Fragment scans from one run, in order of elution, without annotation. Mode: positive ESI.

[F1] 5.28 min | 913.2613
	448.129 Th, 100
	392.066 Th, 96
	716.155 Th, 61
	449.132 Th, 15
	336.004 Th, 15
	717.158 Th, 15
	674.144 Th, 13
	393.069 Th, 12
	447.122 Th, 7
	539.077 Th, 7
	345.016 Th, 6
	521.066 Th, 4
	374.056 Th, 4
	698.144 Th, 4
	537.062 Th, 3

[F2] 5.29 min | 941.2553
	448.129 Th, 100
	392.066 Th, 82
	449.132 Th, 14
	336.004 Th, 13
	393.069 Th, 9
	345.016 Th, 5
	374.056 Th, 4

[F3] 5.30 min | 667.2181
	448.129 Th, 100
	392.067 Th, 96
	336.004 Th, 14
	667.214 Th, 13
	449.132 Th, 13
	163.024 Th, 13
	393.069 Th, 9
	345.017 Th, 5
	374.056 Th, 3

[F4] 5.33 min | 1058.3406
	392.067 Th, 100
	448.129 Th, 80
	565.056 Th, 54
	698.134 Th, 26
	1058.340 Th, 24
	610.209 Th, 16
	526.098 Th, 13
	336.004 Th, 13
	612.225 Th, 11
	393.070 Th, 11
	566.059 Th, 10
	666.145 Th, 10
	275.073 Th, 10
	449.133 Th, 10
	879.244 Th, 8
	861.234 Th, 7
	390.066 Th, 7
	862.239 Th, 7
	700.158 Th, 7
	433.134 Th, 6
	229.067 Th, 5
	707.171 Th, 5
	345.016 Th, 5
	611.213 Th, 4
	513.063 Th, 4
	664.130 Th, 4
	699.137 Th, 4
	391.063 Th, 3
	374.057 Th, 3
	592.200 Th, 3

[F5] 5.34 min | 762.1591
	716.155 Th, 100
	565.056 Th, 34
	392.066 Th, 33
	448.129 Th, 30
	717.158 Th, 26
	674.144 Th, 24
	539.078 Th, 15
	521.067 Th, 11
	447.121 Th, 9
	419.128 Th, 8
	449.132 Th, 7
	393.070 Th, 7
	698.145 Th, 7
	566.060 Th, 6
	537.062 Th, 6
	675.148 Th, 6
	336.004 Th, 5
	562.094 Th, 5
	513.063 Th, 4
	540.078 Th, 3

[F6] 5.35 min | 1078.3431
	448.129 Th, 100
	392.066 Th, 87
	434.113 Th, 62
	378.051 Th, 46
	336.004 Th, 16
	449.132 Th, 13
	393.069 Th, 10
	345.016 Th, 9
	435.116 Th, 7
	379.054 Th, 5
	334.995 Th, 4
	374.056 Th, 4
	391.069 Th, 3

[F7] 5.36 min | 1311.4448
	448.129 Th, 100
	392.066 Th, 83
	667.215 Th, 57
	449.132 Th, 13
	668.219 Th, 10
	393.069 Th, 9
	163.024 Th, 8
	336.004 Th, 8
	345.017 Th, 3

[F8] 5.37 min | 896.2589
	448.129 Th, 100
	392.066 Th, 83
	449.132 Th, 16
	336.004 Th, 13
	393.069 Th, 11
	345.017 Th, 5
	374.056 Th, 4
	447.123 Th, 3
	700.159 Th, 3

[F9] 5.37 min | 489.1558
	392.066 Th, 100
	448.129 Th, 89
	336.004 Th, 19
	449.132 Th, 12
	393.069 Th, 10
	345.016 Th, 9
	374.056 Th, 6
	350.056 Th, 4
	334.996 Th, 3
	391.059 Th, 3
	278.982 Th, 3

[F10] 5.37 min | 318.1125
	272.081 Th, 100
	290.091 Th, 30
	295.096 Th, 24
	254.070 Th, 11
	273.084 Th, 7
	277.086 Th, 5
	236.058 Th, 4
	318.113 Th, 4

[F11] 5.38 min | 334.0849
	293.058 Th, 100
	288.053 Th, 60
	270.042 Th, 57
	334.085 Th, 33
	311.069 Th, 21
	293.993 Th, 15
	294.061 Th, 9
	292.987 Th, 9
	213.980 Th, 8
	158.974 Th, 8
	252.031 Th, 6
	163.112 Th, 5
	289.056 Th, 5
	265.998 Th, 5
	231.990 Th, 5
	271.045 Th, 4
	176.985 Th, 4
	195.138 Th, 4
	291.998 Th, 4
	267.138 Th, 3

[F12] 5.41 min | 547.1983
	448.129 Th, 100
	392.067 Th, 86
	336.004 Th, 14
	449.132 Th, 14
	393.070 Th, 11
	345.018 Th, 7
	303.065 Th, 5
	198.113 Th, 5
	331.058 Th, 5
	374.058 Th, 4

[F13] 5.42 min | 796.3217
	448.129 Th, 100
	392.066 Th, 84
	449.132 Th, 15
	336.004 Th, 10
	393.069 Th, 10
	345.016 Th, 4
	374.056 Th, 3

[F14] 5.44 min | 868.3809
	448.129 Th, 100
	392.066 Th, 90
	449.132 Th, 26
	393.069 Th, 18
	671.274 Th, 17
	517.212 Th, 12
	336.004 Th, 10
	374.104 Th, 8
	406.094 Th, 5
	395.139 Th, 5
	254.982 Th, 4
	345.016 Th, 4
	672.277 Th, 4
	450.133 Th, 4
	374.056 Th, 3

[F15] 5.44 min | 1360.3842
	716.155 Th, 100
	392.066 Th, 42
	1163.279 Th, 37
	674.144 Th, 35
	448.129 Th, 35
	717.160 Th, 34
	539.077 Th, 20
	968.186 Th, 16
	921.137 Th, 12
	521.066 Th, 12
	698.144 Th, 11
	950.176 Th, 10
	715.156 Th, 10
	967.179 Th, 9
	447.121 Th, 8
	1164.281 Th, 8
	336.004 Th, 7
	537.063 Th, 7
	642.082 Th, 6
	538.069 Th, 6
	675.148 Th, 6
	419.128 Th, 6
	966.175 Th, 5
	772.088 Th, 5
	670.134 Th, 5
	562.093 Th, 5
	449.132 Th, 4
	699.150 Th, 4
	393.069 Th, 4
	939.148 Th, 4
	714.159 Th, 4
	790.100 Th, 4
	643.088 Th, 4
	519.048 Th, 3
	1145.269 Th, 3
	718.164 Th, 3

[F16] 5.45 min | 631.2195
	434.113 Th, 100
	378.051 Th, 74
	392.066 Th, 55
	448.129 Th, 51
	336.004 Th, 12
	435.116 Th, 12
	345.016 Th, 8
	379.054 Th, 7
	449.132 Th, 7
	393.069 Th, 5
	360.040 Th, 5

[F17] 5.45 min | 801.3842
	392.066 Th, 100
	448.128 Th, 92
	407.174 Th, 49
	604.281 Th, 38
	389.164 Th, 27
	586.270 Th, 16
	449.130 Th, 15
	336.004 Th, 13
	393.070 Th, 12
	281.058 Th, 10
	466.176 Th, 9
	346.110 Th, 9
	605.284 Th, 9
	296.094 Th, 9
	312.076 Th, 7
	408.177 Th, 7
	475.189 Th, 7
	364.158 Th, 7
	433.179 Th, 6
	367.095 Th, 6
	345.016 Th, 5
	364.119 Th, 5
	337.087 Th, 5
	351.100 Th, 5
	308.094 Th, 5
	324.077 Th, 5
	587.273 Th, 5
	336.089 Th, 5
	390.170 Th, 4
	374.056 Th, 4
	379.181 Th, 4
	300.076 Th, 3

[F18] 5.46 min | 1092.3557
	448.128 Th, 100
	392.066 Th, 88
	336.003 Th, 15
	449.131 Th, 11
	393.069 Th, 8
	345.016 Th, 6
	374.055 Th, 4

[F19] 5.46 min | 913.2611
	448.129 Th, 100
	392.066 Th, 98
	716.155 Th, 62
	336.004 Th, 16
	717.158 Th, 15
	449.132 Th, 14
	674.144 Th, 13
	393.069 Th, 12
	447.121 Th, 9
	539.077 Th, 7
	345.016 Th, 6
	521.066 Th, 5
	374.055 Th, 5
	698.145 Th, 4
	537.063 Th, 3

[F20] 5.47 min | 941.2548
	448.129 Th, 100
	392.066 Th, 82
	449.132 Th, 14
	336.004 Th, 12
	393.069 Th, 9
	345.016 Th, 5
	374.056 Th, 3

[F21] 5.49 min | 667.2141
	448.129 Th, 100
	392.066 Th, 89
	449.132 Th, 14
	667.213 Th, 13
	163.024 Th, 13
	336.004 Th, 13
	393.069 Th, 9
	345.016 Th, 5
	391.070 Th, 4
	374.056 Th, 3

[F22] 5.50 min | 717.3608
	369.166 Th, 100
	371.182 Th, 66
	215.104 Th, 35
	448.128 Th, 29
	392.066 Th, 28
	370.170 Th, 19
	675.147 Th, 18
	217.120 Th, 17
	177.052 Th, 16
	369.204 Th, 12
	540.080 Th, 11
	372.186 Th, 7
	699.147 Th, 7
	320.969 Th, 7
	522.068 Th, 6
	393.069 Th, 6
	539.074 Th, 6
	449.130 Th, 6
	216.108 Th, 5
	336.004 Th, 4
	538.067 Th, 4
	521.065 Th, 4
	420.128 Th, 4
	642.075 Th, 3
	676.151 Th, 3
	265.159 Th, 3

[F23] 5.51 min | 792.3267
	448.129 Th, 100
	392.067 Th, 96
	595.222 Th, 28
	391.071 Th, 25
	449.132 Th, 16
	307.013 Th, 14
	336.004 Th, 13
	393.070 Th, 11
	335.008 Th, 9
	596.226 Th, 7
	613.232 Th, 7
	446.134 Th, 6
	390.071 Th, 5
	432.097 Th, 4
	345.016 Th, 4
	472.140 Th, 4
	374.059 Th, 4
	363.076 Th, 4

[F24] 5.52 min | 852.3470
	595.223 Th, 100
	448.129 Th, 71
	392.068 Th, 66
	655.244 Th, 55
	391.071 Th, 36
	596.226 Th, 21
	307.014 Th, 17
	449.132 Th, 16
	656.246 Th, 13
	393.071 Th, 11
	335.008 Th, 11
	336.004 Th, 9
	432.099 Th, 6
	147.117 Th, 6
	363.076 Th, 5
	582.212 Th, 4
	398.117 Th, 4
	409.083 Th, 4
	376.083 Th, 4
	374.062 Th, 3
	345.018 Th, 3
	378.062 Th, 3

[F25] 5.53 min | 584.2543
	430.190 Th, 100
	272.081 Th, 86
	584.253 Th, 65
	390.122 Th, 24
	290.091 Th, 23
	408.133 Th, 21
	295.096 Th, 14
	431.194 Th, 11
	254.070 Th, 10
	431.146 Th, 9
	236.058 Th, 5
	273.084 Th, 4
	471.217 Th, 4

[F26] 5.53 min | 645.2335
	448.129 Th, 100
	392.066 Th, 88
	336.004 Th, 14
	449.132 Th, 11
	393.069 Th, 8
	390.064 Th, 7
	405.086 Th, 6
	345.017 Th, 6
	374.056 Th, 4

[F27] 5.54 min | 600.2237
	406.094 Th, 100
	600.225 Th, 34
	446.162 Th, 28
	378.099 Th, 18
	281.047 Th, 16
	376.084 Th, 15
	407.097 Th, 12
	391.071 Th, 10
	288.053 Th, 8
	270.042 Th, 8
	374.068 Th, 8
	307.014 Th, 7
	447.120 Th, 4
	392.074 Th, 4
	335.008 Th, 4
	346.073 Th, 3
	394.095 Th, 3
	447.167 Th, 3

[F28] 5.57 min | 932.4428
	584.253 Th, 100
	430.190 Th, 78
	272.081 Th, 34
	448.129 Th, 24
	392.066 Th, 21
	585.256 Th, 20
	408.133 Th, 16
	390.122 Th, 15
	290.091 Th, 11
	431.194 Th, 10
	449.132 Th, 7
	295.096 Th, 5
	393.069 Th, 5
	431.146 Th, 4
	254.069 Th, 4
	390.071 Th, 3
	446.133 Th, 3
	336.004 Th, 3
	584.098 Th, 3

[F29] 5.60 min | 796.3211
	448.129 Th, 100
	392.066 Th, 73
	449.132 Th, 16
	336.004 Th, 9
	393.069 Th, 9
	345.016 Th, 3

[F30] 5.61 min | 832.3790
	448.129 Th, 100
	392.066 Th, 90
	365.141 Th, 30
	449.132 Th, 15
	336.004 Th, 13
	393.069 Th, 12
	438.170 Th, 10
	406.167 Th, 8
	383.151 Th, 6
	347.130 Th, 6
	345.017 Th, 5
	635.275 Th, 4
	374.056 Th, 3
	366.144 Th, 3
	313.061 Th, 3

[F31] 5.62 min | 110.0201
	87.004 Th, 100
	110.020 Th, 15
	96.009 Th, 12
	77.999 Th, 9
	67.054 Th, 4
	82.065 Th, 4
	99.014 Th, 3

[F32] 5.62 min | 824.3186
	448.129 Th, 100
	392.066 Th, 76
	449.132 Th, 18
	393.069 Th, 11
	336.004 Th, 10
	345.017 Th, 4

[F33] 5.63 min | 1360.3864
	716.155 Th, 100
	1163.279 Th, 38
	392.066 Th, 37
	674.144 Th, 33
	448.129 Th, 33
	717.160 Th, 32
	539.077 Th, 18
	968.186 Th, 16
	921.137 Th, 12
	950.176 Th, 11
	715.155 Th, 11
	521.067 Th, 11
	698.144 Th, 10
	1164.281 Th, 8
	967.180 Th, 8
	447.121 Th, 8
	537.063 Th, 6
	336.003 Th, 6
	642.082 Th, 6
	675.148 Th, 6
	538.070 Th, 5
	670.134 Th, 5
	772.090 Th, 5
	562.093 Th, 5
	419.128 Th, 5
	966.175 Th, 5
	714.159 Th, 4
	939.148 Th, 4
	449.132 Th, 4
	643.089 Th, 4
	699.149 Th, 4
	393.069 Th, 4
	1145.268 Th, 3
	790.101 Th, 3
	718.165 Th, 3
	1162.287 Th, 3

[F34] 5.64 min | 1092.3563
	448.129 Th, 100
	392.066 Th, 94
	336.004 Th, 17
	449.132 Th, 12
	393.069 Th, 9
	345.016 Th, 7
	374.056 Th, 5

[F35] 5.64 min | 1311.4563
	448.129 Th, 100
	392.066 Th, 85
	667.215 Th, 54
	449.132 Th, 13
	668.218 Th, 11
	393.069 Th, 9
	336.004 Th, 9
	163.024 Th, 9
	345.016 Th, 3

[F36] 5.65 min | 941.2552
	448.129 Th, 100
	392.066 Th, 79
	449.132 Th, 13
	336.004 Th, 12
	393.069 Th, 9
	345.016 Th, 5
	374.056 Th, 3

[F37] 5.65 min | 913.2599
	448.129 Th, 100
	392.066 Th, 95
	716.155 Th, 70
	336.004 Th, 15
	674.144 Th, 14
	449.132 Th, 13
	717.158 Th, 12
	393.069 Th, 10
	447.122 Th, 8
	539.077 Th, 7
	345.016 Th, 6
	521.067 Th, 4
	374.056 Th, 4
	698.144 Th, 4
	537.063 Th, 4
	700.159 Th, 3

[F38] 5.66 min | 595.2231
	595.223 Th, 100
	391.071 Th, 66
	307.014 Th, 55
	335.009 Th, 32
	392.077 Th, 15
	432.098 Th, 14
	363.076 Th, 13
	398.120 Th, 6
	409.081 Th, 5
	566.220 Th, 5
	147.117 Th, 4
	455.176 Th, 4
	308.017 Th, 4
	334.074 Th, 3
	362.068 Th, 3
	364.082 Th, 3
	369.115 Th, 3
	381.085 Th, 3
	288.053 Th, 3
	336.011 Th, 2
	334.036 Th, 2
	372.126 Th, 2
	187.148 Th, 2
	270.043 Th, 2
	433.102 Th, 2
	380.114 Th, 2

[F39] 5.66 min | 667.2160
	448.129 Th, 100
	392.066 Th, 84
	449.132 Th, 13
	667.214 Th, 13
	163.024 Th, 13
	336.004 Th, 12
	393.070 Th, 9
	345.016 Th, 4
	374.056 Th, 3
	595.247 Th, 3

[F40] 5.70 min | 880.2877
	448.129 Th, 100
	392.066 Th, 82
	449.132 Th, 18
	393.069 Th, 13
	336.004 Th, 11
	345.017 Th, 5
	406.095 Th, 3

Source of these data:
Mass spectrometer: Q Exactive
Run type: standard
Method: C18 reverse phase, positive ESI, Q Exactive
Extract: ethyl acetate
Material: altertoxin II
Dataset: Chemical and Genetic Fungal Diversity
